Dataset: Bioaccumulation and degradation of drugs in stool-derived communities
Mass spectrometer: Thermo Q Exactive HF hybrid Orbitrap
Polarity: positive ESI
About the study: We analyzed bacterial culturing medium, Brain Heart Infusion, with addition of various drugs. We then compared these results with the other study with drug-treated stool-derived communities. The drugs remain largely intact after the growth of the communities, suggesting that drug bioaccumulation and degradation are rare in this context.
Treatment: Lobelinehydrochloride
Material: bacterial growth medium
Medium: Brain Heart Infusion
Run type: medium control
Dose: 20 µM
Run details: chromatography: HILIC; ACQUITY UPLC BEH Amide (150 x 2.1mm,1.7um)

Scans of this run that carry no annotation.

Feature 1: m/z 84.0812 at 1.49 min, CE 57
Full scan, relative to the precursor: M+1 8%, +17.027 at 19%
strong (>30%): 84.0812
medium (5-30%): 56.0501
weak (<5%): 55.0549 67.0548 82.0654

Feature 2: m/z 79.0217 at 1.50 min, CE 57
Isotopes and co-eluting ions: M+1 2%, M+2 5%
strong (>30%): 63.9983 79.0217
medium (5-30%): 61.0112 62.0190
weak (<5%): 62.9905

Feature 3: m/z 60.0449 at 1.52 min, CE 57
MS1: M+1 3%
strong (>30%): 60.0450
weak (<5%): 55.0008

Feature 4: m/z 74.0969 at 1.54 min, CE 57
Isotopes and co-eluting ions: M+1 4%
strong (>30%): 74.0969
medium (5-30%): 58.0657
weak (<5%): 51.0715 56.0501 57.0705 59.0736

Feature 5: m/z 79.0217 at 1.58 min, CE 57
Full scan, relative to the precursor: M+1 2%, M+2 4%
strong (>30%): 63.9983 79.0217
medium (5-30%): 61.0112 62.0190
weak (<5%): 62.9905

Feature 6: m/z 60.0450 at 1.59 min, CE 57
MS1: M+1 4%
strong (>30%): 60.0450
weak (<5%): 60.0813

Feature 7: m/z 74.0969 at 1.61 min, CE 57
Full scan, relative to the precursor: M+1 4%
strong (>30%): 74.0969
weak (<5%): 56.0501 57.0704 59.0738

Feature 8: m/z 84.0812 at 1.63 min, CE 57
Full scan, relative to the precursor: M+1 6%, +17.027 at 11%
strong (>30%): 84.0812
medium (5-30%): 56.0500
weak (<5%): 62.0913

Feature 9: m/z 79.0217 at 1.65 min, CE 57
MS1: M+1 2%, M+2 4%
strong (>30%): 63.9983 79.0217
medium (5-30%): 61.0112 62.0191
weak (<5%): 62.9905

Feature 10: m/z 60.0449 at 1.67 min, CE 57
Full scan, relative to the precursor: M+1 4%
strong (>30%): 60.0450
medium (5-30%): 60.0813

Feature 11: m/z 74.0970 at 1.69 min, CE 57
strong (>30%): 74.0970
medium (5-30%): 57.0705
weak (<5%): 56.0500

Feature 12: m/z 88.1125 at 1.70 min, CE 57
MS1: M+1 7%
strong (>30%): 88.1125
medium (5-30%): 70.0656
weak (<5%): 58.0877 60.0812 70.9688 85.9307
